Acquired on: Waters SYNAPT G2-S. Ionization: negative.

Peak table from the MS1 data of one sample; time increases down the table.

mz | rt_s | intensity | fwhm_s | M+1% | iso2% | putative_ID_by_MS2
227.128 | 410 | 1.1e4 | 15 | - | - |
271.154 | 410 | 1.0e4 | 17 | - | - |
441.174 | 410 | 9.8e3 | 12 | - | - |
457.205 | 410 | 4.4e3 | 33 | 20 | - |
459.221 | 410 | 3.1e3 | 29 | 23 | - |
443.189 | 410 | 2.9e3 | 17 | - | - |
183.102 | 410 | 1.8e3 | 15 | - | - |
407.278 | 414 | 2.0e5 | 22 | 23 | - | C24H39O5-
613.355 | 414 | 3.7e4 | 24 | - | - |
567.314 | 414 | 3.4e4 | 12 | 33 | 24 |
509.272 | 414 | 2.2e4 | 17 | 32 | - |
469.224 | 414 | 1.4e4 | 12 | - | - |
453.283 | 414 | 1.1e4 | 25 | 27 | - |
367.138 | 414 | 6.3e3 | 13 | - | - |
543.252 | 414 | 5.3e3 | 33 | - | - |
423.272 | 414 | 3.2e3 | 13 | - | - |
577.260 | 414 | 2.9e3 | 32 | - | - |
339.179 | 414 | 2.7e3 | 22 | - | - |
321.181 | 414 | 2.4e3 | 17 | - | - |
611.238 | 414 | 2.3e3 | 32 | - | - |
483.217 | 414 | 2.3e3 | 22 | - | - |
239.128 | 414 | 1.6e3 | 24 | - | - |
232.058 | 414 | 1.5e3 | 20 | 33 | - |
583.310 | 418 | 4.6e5 | 17 | 28 | 5 |
417.211 | 418 | 4.4e4 | 20 | 18 | 5 |
511.289 | 418 | 3.6e4 | 17 | 26 | - |
345.154 | 418 | 2.0e4 | 13 | - | - |
391.196 | 418 | 1.6e4 | 13 | - | - |
491.227 | 418 | 1.0e4 | 22 | 30 | - |
461.237 | 418 | 9.2e3 | 20 | 26 | 39 |
439.194 | 418 | 8.4e3 | 24 | - | - |
280.621 | 418 | 7.5e3 | 40 | 32 | - |
367.157 | 418 | 3.6e3 | 29 | - | - |
413.141 | 418 | 2.1e3 | 20 | - | - |
513.235 | 418 | 1.9e3 | 12 | - | - |
405.248 | 418 | 1.6e3 | 17 | - | - |
528.260 | 422 | 1.1e4 | 25 | 34 | - |
251.127 | 422 | 3.5e3 | 20 | - | - |
507.221 | 422 | 3.3e3 | 17 | - | - |
539.284 | 422 | 3.1e3 | 20 | - | - |
431.228 | 422 | 2.8e3 | 17 | - | - |
550.241 | 422 | 2.3e3 | 22 | - | - |
443.257 | 422 | 2.0e3 | 17 | - | - |
465.248 | 427 | 6.2e5 | 15 | - | - |
533.235 | 427 | 5.8e4 | 20 | - | - |
413.217 | 427 | 1.7e4 | 12 | 21 | - |
565.300 | 427 | 7.3e3 | 12 | 38 | - |
369.154 | 427 | 5.4e3 | 15 | - | - |
238.077 | 427 | 5.3e3 | 28 | 21 | - |
565.173 | 427 | 4.4e3 | 40 | - | - |
241.144 | 427 | 3.4e3 | 24 | - | - |
535.241 | 427 | 3.0e3 | 12 | - | - |
463.253 | 427 | 2.8e3 | 20 | - | - |
625.355 | 427 | 2.4e3 | 20 | - | - |
628.376 | 427 | 2.1e3 | 20 | - | - |
267.123 | 427 | 1.5e3 | 15 | - | - |
405.264 | 430 | 3.1e5 | 17 | 22 | - | C24H37O5-
473.250 | 430 | 4.4e4 | 17 | - | - | C25H38NaO7-
493.243 | 430 | 6.4e3 | 17 | 28 | - |
487.253 | 430 | 3.8e3 | 17 | - | - |
389.180 | 430 | 3.7e3 | 12 | - | - |
245.067 | 430 | 2.1e3 | 28 | 21 | - |
211.134 | 430 | 1.9e3 | 25 | - | - |
369.173 | 434 | 4.5e4 | 28 | - | - |
419.227 | 439 | 5.2e5 | 17 | 17 | 1 | C20H35O9-
441.209 | 439 | 8.2e4 | 17 | 19 | - | C20H34NaO9-
489.268 | 439 | 2.5e4 | 17 | - | - |
509.196 | 439 | 1.2e4 | 20 | - | - |
510.251 | 439 | 1.1e4 | 13 | - | - |
447.258 | 439 | 8.0e3 | 25 | - | - |
511.252 | 439 | 7.6e3 | 17 | 30 | - |
224.061 | 439 | 4.6e3 | 37 | 31 | - |
353.232 | 439 | 1.9e3 | 25 | - | - |
514.275 | 439 | 1.7e3 | 21 | - | - |
567.315 | 442 | 2.9e5 | 21 | 27 | 5 |
589.297 | 442 | 5.3e4 | 20 | - | - |
431.227 | 442 | 3.5e3 | 17 | - | - |
315.180 | 442 | 2.7e3 | 17 | - | - |
405.263 | 447 | 7.7e3 | 16 | - | - | C24H37O5-
445.242 | 447 | 2.8e3 | 28 | 30 | - |
407.279 | 450 | 7.9e4 | 16 | 24 | - |
475.266 | 450 | 1.3e4 | 20 | - | - |
395.206 | 450 | 3.9e3 | 20 | 22 | - |
391.284 | 450 | 3.6e3 | 25 | - | - |
227.128 | 450 | 3.4e3 | 25 | - | - |
351.184 | 450 | 3.2e3 | 25 | - | - |
335.186 | 450 | 2.1e3 | 28 | - | - |
471.241 | 455 | 1.4e5 | 16 | 23 | 7 |
493.222 | 455 | 1.7e4 | 20 | - | - |
512.266 | 455 | 4.5e3 | 20 | - | - |
253.144 | 458 | 1.7e3 | 12 | - | - |
325.183 | 467 | 2.9e4 | 31 | 21 | 5 | C18H29O3S-
293.178 | 467 | 7.4e3 | 20 | 17 | 7 |
393.170 | 467 | 2.0e3 | 35 | 23 | - | C19H30NaO5S-
315.253 | 467 | 1.5e3 | 13 | - | - |
397.221 | 475 | 4.9e3 | 20 | 29 | - |
441.250 | 478 | 1.4e3 | 16 | - | - |
313.238 | 483 | 1.6e3 | 16 | - | - |
447.237 | 490 | 8.7e3 | 15 | - | - |
315.253 | 495 | 2.0e3 | 16 | - | - |
